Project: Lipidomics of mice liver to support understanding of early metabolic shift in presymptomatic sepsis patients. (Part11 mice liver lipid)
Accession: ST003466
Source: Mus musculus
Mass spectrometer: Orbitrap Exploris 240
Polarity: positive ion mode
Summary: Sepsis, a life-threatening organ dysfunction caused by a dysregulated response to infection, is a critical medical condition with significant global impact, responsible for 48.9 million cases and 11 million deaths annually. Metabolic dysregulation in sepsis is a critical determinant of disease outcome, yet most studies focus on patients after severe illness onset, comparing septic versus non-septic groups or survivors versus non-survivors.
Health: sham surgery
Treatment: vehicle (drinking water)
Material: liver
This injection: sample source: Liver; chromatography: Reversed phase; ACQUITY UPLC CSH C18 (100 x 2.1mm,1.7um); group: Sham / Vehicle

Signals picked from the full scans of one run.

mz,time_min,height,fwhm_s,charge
282.051,1.43,4.3e6,4,-
494.173,1.43,4.2e6,5,1
283.048,1.43,4.1e6,3,-
531.274,1.43,2.4e6,3,-
359.028,1.43,1.3e6,6,-
548.302,1.43,1.2e6,5,-
623.063,1.43,1.1e6,4,-
604.363,1.44,3.6e6,4,1
506.172,1.44,9.1e5,5,-
507.170,1.45,7.8e5,3,-
487.352,1.47,5.4e5,3,-
518.256,1.48,3.0e5,2,-
502.290,1.49,5.5e5,4,-
540.124,1.51,4.6e6,3,1
568.155,1.51,2.1e6,3,1
505.087,1.51,1.8e6,3,1
548.371,1.51,1.1e6,5,1
431.068,1.51,5.5e5,5,1
561.053,1.51,5.2e5,3,1
582.171,1.51,3.0e5,3,1
545.079,1.53,5.2e5,3,1
214.918,1.54,3.6e5,30,-
412.379,1.55,3.9e5,3,1
373.081,1.56,1.2e6,3,1
637.305,1.56,3.9e5,3,1
654.332,1.57,1.2e6,3,1
710.395,1.57,5.2e5,4,1
595.137,1.57,4.8e5,3,1
682.363,1.57,4.4e5,4,1
510.355,1.59,2.2e6,4,1
221.111,1.59,8.0e5,3,-
415.212,1.59,6.6e5,3,1
488.301,1.59,5.6e5,3,-
460.269,1.59,4.4e5,3,-
438.298,1.60,3.0e5,3,1
259.206,1.64,4.3e5,4,1
630.173,1.64,3.1e5,4,-
658.205,1.65,5.8e5,3,1
613.147,1.65,3.1e5,4,1
468.308,1.67,3.0e5,5,1
505.087,1.71,2.3e6,4,1
523.097,1.71,2.2e6,6,1
540.124,1.71,2.0e6,4,1
568.155,1.71,1.5e6,4,1
650.439,1.71,7.4e5,7,1
429.089,1.71,6.4e5,7,1
561.053,1.71,3.8e5,6,1
545.079,1.71,3.2e5,7,-
630.173,1.72,4.8e5,4,1
355.070,1.78,1.0e6,7,1
382.368,1.81,1.0e6,4,1
358.368,1.81,7.4e5,4,1
373.081,1.81,5.9e5,4,1
521.118,1.81,5.4e5,4,1
300.290,1.82,4.6e5,3,1
584.187,1.82,3.8e5,5,1
282.905,1.82,3.5e5,30,-
523.097,1.87,4.5e6,3,1
568.155,1.87,1.5e6,3,1
561.053,1.87,4.5e5,3,1
507.085,1.87,3.0e5,5,1
540.124,1.88,1.2e6,4,1
505.087,1.88,9.3e5,5,-
582.171,1.88,3.8e5,3,1
546.353,1.90,1.7e6,5,1
662.322,1.90,9.3e5,3,1
608.323,1.90,7.1e5,5,1
427.303,1.91,6.9e5,4,1
523.097,1.97,2.8e6,3,-
550.388,1.97,1.8e6,4,-
227.452,1.99,2.2e6,3,-
341.055,1.99,2.2e6,4,-
248.059,2.00,4.3e6,3,-
581.189,2.00,4.1e6,3,-
503.107,2.00,3.5e6,5,-
536.165,2.00,3.4e6,3,-
267.000,2.00,3.1e6,5,-
227.449,2.00,2.6e6,5,-
268.978,2.00,2.3e6,5,-
226.042,2.00,1.8e6,5,-
429.089,2.00,1.7e6,4,-
250.038,2.00,1.7e6,5,-
580.191,2.01,2.1e6,5,-
569.193,2.02,2.6e6,6,-
227.040,2.02,2.0e6,4,-
207.033,2.02,1.7e6,3,-
570.191,2.02,1.6e6,6,-
284.331,2.03,3.0e6,4,-
614.143,2.09,2.5e6,7,1
523.097,2.09,1.8e6,4,1
540.123,2.09,1.7e6,4,1
597.116,2.09,1.5e6,5,1
568.157,2.09,8.9e5,4,1
617.141,2.09,5.1e5,4,-
508.339,2.09,5.1e5,3,-
580.105,2.09,3.6e5,3,1
545.080,2.09,3.3e5,4,-
728.622,2.13,5.8e5,5,-
892.441,2.13,3.1e5,5,-
715.608,2.14,1.1e6,6,-
567.177,2.14,3.3e5,5,-
741.640,2.14,3.1e5,6,-
707.503,2.15,2.8e6,4,1
706.507,2.15,5.5e5,5,-
769.472,2.15,4.9e5,3,1
712.589,2.15,4.7e5,3,-
415.237,2.16,3.6e6,5,1
690.532,2.16,2.4e6,5,-
685.577,2.16,2.3e6,4,-
483.226,2.16,1.1e6,5,1
713.511,2.16,1.0e6,3,1
685.520,2.16,1.0e6,4,1
313.274,2.16,9.9e5,5,1
735.485,2.16,8.2e5,4,1
331.284,2.16,7.9e5,4,1
797.475,2.16,7.8e5,4,1
373.081,2.16,7.3e5,3,1
499.189,2.16,6.4e5,5,1
538.387,2.16,5.9e5,4,1
480.157,2.16,5.4e5,10,1
690.473,2.16,5.3e5,5,-
683.543,2.16,5.0e5,4,-
401.247,2.16,5.0e5,5,1
399.259,2.16,4.3e5,5,1
371.240,2.16,4.0e5,6,-
762.505,2.16,4.0e5,3,1
669.155,2.16,3.9e5,3,1
496.340,2.16,3.6e5,4,1
791.453,2.16,3.6e5,4,1
714.472,2.16,3.4e5,3,1
729.536,2.16,3.3e5,4,1
447.099,2.17,2.7e6,4,1
429.089,2.17,9.6e5,4,1
241.074,2.17,4.4e5,3,-
437.219,2.17,3.1e5,4,-
714.605,2.19,2.4e6,6,-
742.637,2.20,1.4e6,6,1
597.116,2.21,1.4e6,4,1
408.308,2.21,1.1e6,3,1
616.142,2.21,1.1e6,5,-
431.384,2.22,2.5e6,4,1
228.196,2.22,1.8e6,4,1
459.416,2.22,1.6e6,4,1
445.400,2.22,9.4e5,3,1
250.178,2.22,4.6e5,4,-
211.169,2.22,3.1e5,3,-
476.217,2.23,4.2e6,3,1
448.185,2.23,3.3e6,4,1
375.096,2.23,8.1e5,5,1
431.159,2.23,6.4e5,4,1
424.282,2.23,5.3e5,3,1
490.232,2.23,4.7e5,4,1
580.106,2.23,3.5e5,4,-
505.087,2.24,1.1e6,5,1
568.155,2.26,2.5e6,5,1
690.141,2.26,2.5e6,4,1
718.172,2.26,1.4e6,3,1
582.172,2.26,4.5e5,6,1
732.187,2.26,3.8e5,4,1
523.097,2.27,3.8e6,5,1
224.128,2.27,9.0e5,49,-
561.053,2.27,7.5e5,5,1
545.079,2.27,5.5e5,5,1
445.120,2.31,1.5e6,5,1
538.387,2.31,9.7e5,6,1
477.146,2.31,3.1e5,4,1
494.173,2.32,5.9e5,3,1
725.278,2.32,4.6e5,4,1
623.064,2.33,5.0e5,5,1
547.083,2.34,1.1e6,5,1
519.139,2.35,4.6e6,4,1
480.157,2.35,3.3e6,4,1
463.131,2.35,3.0e6,4,1
704.193,2.35,1.5e6,5,1
424.415,2.35,3.9e5,4,1
732.224,2.36,3.2e5,5,1
597.116,2.38,1.5e6,5,1
579.105,2.38,7.4e5,6,1
642.174,2.38,3.3e5,5,1
643.414,2.39,4.1e5,7,1
214.918,2.39,3.4e5,40,-
690.141,2.40,1.7e6,4,1
718.172,2.40,8.4e5,3,1
447.099,2.41,4.6e6,4,1
596.223,2.41,1.8e6,4,1
431.384,2.41,1.5e6,5,1
357.049,2.41,5.4e5,4,1
244.191,2.41,4.3e5,4,-
610.238,2.41,4.1e5,4,1
568.192,2.41,3.6e5,4,1
424.283,2.41,3.5e5,3,1
281.051,2.41,3.1e5,5,1
559.131,2.43,2.4e6,4,1
575.105,2.43,1.6e6,4,1
297.082,2.43,1.6e6,5,-
459.416,2.43,1.1e6,4,1
228.196,2.43,1.1e6,4,1
299.062,2.43,1.0e6,5,1
445.400,2.43,4.5e5,4,1
298.082,2.43,3.6e5,4,-
